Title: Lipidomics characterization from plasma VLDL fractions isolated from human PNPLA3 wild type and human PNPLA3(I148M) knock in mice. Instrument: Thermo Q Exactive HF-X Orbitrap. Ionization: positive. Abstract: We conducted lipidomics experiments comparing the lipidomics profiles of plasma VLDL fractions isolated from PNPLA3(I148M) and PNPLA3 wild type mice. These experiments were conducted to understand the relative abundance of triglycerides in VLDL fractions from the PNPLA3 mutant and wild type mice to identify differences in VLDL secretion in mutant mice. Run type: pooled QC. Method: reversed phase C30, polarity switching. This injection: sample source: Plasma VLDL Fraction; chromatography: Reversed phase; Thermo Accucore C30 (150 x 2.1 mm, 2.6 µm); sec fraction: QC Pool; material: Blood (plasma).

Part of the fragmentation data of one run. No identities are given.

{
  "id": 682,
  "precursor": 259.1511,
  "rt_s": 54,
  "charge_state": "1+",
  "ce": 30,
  "peak_list": [[90.9216, 240], [158.0851, 244], [199.0570, 525], [199.0943, 311], [210.0367, 3618], [210.0492, 535], [222.0604, 289], [259.1510, 9999]]
}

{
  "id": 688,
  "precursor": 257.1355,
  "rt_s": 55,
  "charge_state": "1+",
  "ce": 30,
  "peak_list": [[88.8767, 177], [109.0596, 222], [134.0892, 198], [143.0001, 183], [210.1104, 3318], [251.1024, 188], [257.1353, 9999]]
}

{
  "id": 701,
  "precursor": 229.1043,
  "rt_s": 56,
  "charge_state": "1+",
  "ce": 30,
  "peak_list": [[187.0573, 563], [229.1045, 9999]]
}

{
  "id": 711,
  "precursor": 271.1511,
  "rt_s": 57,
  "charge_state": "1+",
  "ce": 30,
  "peak_list": [[53.0562, 127], [79.9988, 132], [167.1042, 139], [171.0623, 881], [211.0938, 429], [212.9455, 750], [229.1040, 153], [271.1509, 9999]]
}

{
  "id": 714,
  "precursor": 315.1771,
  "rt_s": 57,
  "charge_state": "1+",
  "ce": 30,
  "peak_list": [[52.9198, 251], [69.0701, 352], [73.0784, 248], [80.9482, 290], [98.9093, 268], [149.0595, 1593], [160.1564, 249], [199.9026, 283], [209.8377, 241], [222.9695, 221], [255.1552, 276], [289.9187, 272], [315.1769, 9999]]
}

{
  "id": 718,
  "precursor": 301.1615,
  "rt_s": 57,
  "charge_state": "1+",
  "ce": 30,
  "peak_list": [[52.8989, 382], [83.8752, 416], [89.0602, 458], [148.1612, 435], [150.0478, 389], [154.8974, 445], [210.8465, 381], [255.1571, 799], [282.0439, 465], [301.1612, 9999]]
}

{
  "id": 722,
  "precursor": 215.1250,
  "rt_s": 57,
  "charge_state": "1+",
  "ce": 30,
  "peak_list": [[213.8880, 159], [214.2076, 63], [215.0894, 154], [215.1249, 9999]]
}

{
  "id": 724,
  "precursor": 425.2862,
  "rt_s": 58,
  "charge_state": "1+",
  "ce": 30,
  "peak_list": [[59.0497, 1328], [89.0599, 862], [147.8308, 536], [161.8698, 714], [166.0955, 668], [202.9991, 556], [213.0972, 1132], [213.1098, 2812], [343.1024, 573], [358.8699, 590], [365.1951, 659], [425.2859, 9999]]
}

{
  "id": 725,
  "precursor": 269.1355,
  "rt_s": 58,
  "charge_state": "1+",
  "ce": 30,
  "peak_list": [[169.0469, 1844], [209.0774, 579], [213.1570, 1897], [213.1697, 1651], [245.0227, 505], [269.1353, 9999]]
}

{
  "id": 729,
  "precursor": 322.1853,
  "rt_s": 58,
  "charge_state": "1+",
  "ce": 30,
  "peak_list": [[89.0601, 3337], [151.0963, 2042], [190.9556, 2103], [194.8218, 2234], [214.1373, 9999]]
}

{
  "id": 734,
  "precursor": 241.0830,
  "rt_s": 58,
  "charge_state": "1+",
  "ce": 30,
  "peak_list": [[181.0256, 9999]]
}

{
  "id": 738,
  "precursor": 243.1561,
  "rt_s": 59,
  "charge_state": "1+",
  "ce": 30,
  "peak_list": [[101.0197, 412], [101.9262, 361], [122.0001, 376], [125.0959, 371], [179.9704, 335], [183.0298, 568], [183.0609, 336], [197.1151, 407], [220.0821, 371], [243.1561, 9999]]
}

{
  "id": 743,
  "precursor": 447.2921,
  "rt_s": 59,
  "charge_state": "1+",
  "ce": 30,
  "peak_list": [[125.9054, 210], [138.1392, 288], [155.1898, 206], [182.1123, 242], [214.1300, 1219], [218.7848, 261], [237.7785, 203], [267.8096, 220], [271.0498, 252], [335.3774, 266], [374.6737, 215], [374.7086, 237], [447.2918, 9999]]
}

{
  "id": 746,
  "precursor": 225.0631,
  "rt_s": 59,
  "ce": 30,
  "peak_list": [[59.0498, 3191], [73.0653, 9213], [74.0686, 6982], [113.0600, 2568], [201.8981, 6493], [207.1376, 4502], [211.9359, 9999], [211.9481, 9828]]
}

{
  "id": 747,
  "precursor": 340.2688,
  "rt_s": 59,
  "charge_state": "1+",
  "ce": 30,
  "peak_list": [[59.0497, 2959], [117.0912, 994], [211.0574, 829], [211.8692, 1052], [211.8818, 423], [271.0779, 416], [299.1093, 9999]]
}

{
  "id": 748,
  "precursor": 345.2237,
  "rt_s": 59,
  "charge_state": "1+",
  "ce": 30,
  "peak_list": [[134.0884, 155], [194.8640, 145], [196.1983, 160], [197.0235, 178], [279.6889, 158], [345.2238, 9999]]
}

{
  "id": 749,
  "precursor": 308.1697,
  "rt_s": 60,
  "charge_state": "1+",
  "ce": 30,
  "peak_list": [[63.0607, 1086], [100.8886, 1372], [101.0600, 5239], [157.0491, 9999], [174.0455, 1190], [175.7941, 1204], [203.0915, 1612], [297.0624, 1334]]
}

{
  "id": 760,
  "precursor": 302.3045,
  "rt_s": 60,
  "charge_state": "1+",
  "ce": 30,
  "peak_list": [[127.0809, 501], [148.0568, 373], [170.8062, 456], [224.1664, 411], [261.1095, 5107], [302.3047, 9999]]
}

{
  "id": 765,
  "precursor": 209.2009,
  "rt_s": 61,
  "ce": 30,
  "peak_list": [[59.0497, 363], [83.0858, 236], [84.9599, 525], [89.0601, 281], [94.8793, 331], [103.0756, 283], [103.9609, 249], [122.9848, 239], [122.9978, 234], [127.1227, 442], [128.9696, 232], [130.9707, 268], [149.1322, 229], [161.9041, 252], [180.9833, 274], [191.1425, 348], [209.2007, 9999]]
}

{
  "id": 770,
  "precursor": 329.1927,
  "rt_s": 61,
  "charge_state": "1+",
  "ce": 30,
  "peak_list": [[72.8961, 292], [114.1436, 345], [155.1159, 332], [161.8827, 272], [170.8266, 356], [186.9798, 315], [229.1039, 357], [269.1724, 437], [297.8705, 357], [329.1925, 9999]]
}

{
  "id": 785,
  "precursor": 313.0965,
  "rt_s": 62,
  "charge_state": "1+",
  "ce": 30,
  "peak_list": [[73.0592, 162], [80.9482, 276], [83.0098, 154], [91.0545, 243], [141.8177, 168], [148.8366, 166], [152.0296, 170], [152.1750, 184], [189.1610, 167], [206.9454, 169], [253.7425, 173], [284.0245, 201], [313.0963, 9999]]
}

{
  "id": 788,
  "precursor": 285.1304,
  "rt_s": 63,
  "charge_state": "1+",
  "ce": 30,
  "peak_list": [[54.0187, 674], [75.0647, 788], [97.0763, 1820], [160.1595, 769], [170.9154, 659], [173.1261, 715], [177.8975, 682], [189.1017, 1158], [211.2317, 3400], [211.2447, 4582], [285.1299, 9999]]
}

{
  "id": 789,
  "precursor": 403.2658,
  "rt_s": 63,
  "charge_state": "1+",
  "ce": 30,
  "peak_list": [[85.0727, 379], [123.8791, 310], [147.9473, 320], [167.2056, 350], [185.0805, 540], [212.9013, 1761], [212.9140, 670], [254.0622, 382], [335.1305, 396], [366.8971, 388], [380.6708, 472], [403.2654, 9999]]
}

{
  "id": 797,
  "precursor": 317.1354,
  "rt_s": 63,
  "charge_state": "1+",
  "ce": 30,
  "peak_list": [[65.9637, 1369], [74.0972, 1548], [95.0740, 1537], [213.8858, 9110], [224.8389, 1936], [239.8728, 1583], [257.1356, 2933], [262.1285, 1895], [300.0423, 1785], [317.1359, 9999]]
}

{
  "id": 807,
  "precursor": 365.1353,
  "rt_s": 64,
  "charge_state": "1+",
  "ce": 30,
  "peak_list": [[50.0169, 1086], [111.9167, 989], [154.8874, 947], [231.9398, 1016], [243.0988, 2036], [321.1664, 972], [365.1353, 9999]]
}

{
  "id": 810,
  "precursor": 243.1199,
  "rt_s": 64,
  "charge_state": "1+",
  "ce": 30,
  "peak_list": [[116.8559, 357], [123.1166, 491], [128.9207, 373], [152.1162, 351], [179.8153, 448], [183.0303, 394], [197.1148, 750], [243.1196, 9999]]
}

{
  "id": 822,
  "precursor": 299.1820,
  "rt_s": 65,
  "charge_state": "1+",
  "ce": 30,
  "peak_list": [[57.0413, 606], [99.1320, 686], [150.8962, 626], [179.0311, 944], [194.2274, 590], [199.0714, 693], [211.0574, 9999], [225.0727, 4360], [271.0782, 4714], [299.1822, 8255]]
}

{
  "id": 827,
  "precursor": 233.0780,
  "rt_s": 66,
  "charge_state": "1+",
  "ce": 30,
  "peak_list": [[59.0497, 5331], [62.9788, 814], [74.0655, 881], [90.9077, 859], [180.9578, 901], [213.7895, 3488], [215.1423, 917], [233.0781, 9999]]
}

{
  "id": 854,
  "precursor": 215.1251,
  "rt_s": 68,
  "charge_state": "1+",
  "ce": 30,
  "peak_list": [[95.0858, 80], [213.1049, 176], [215.1249, 9999]]
}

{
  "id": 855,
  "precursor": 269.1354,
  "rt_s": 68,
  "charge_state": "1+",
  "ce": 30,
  "peak_list": [[59.0498, 779], [89.9040, 348], [110.9663, 357], [163.9951, 648], [166.8495, 438], [169.0471, 620], [181.1226, 410], [184.0995, 745], [187.9010, 602], [214.1555, 1734], [254.7959, 384], [269.1355, 9999]]
}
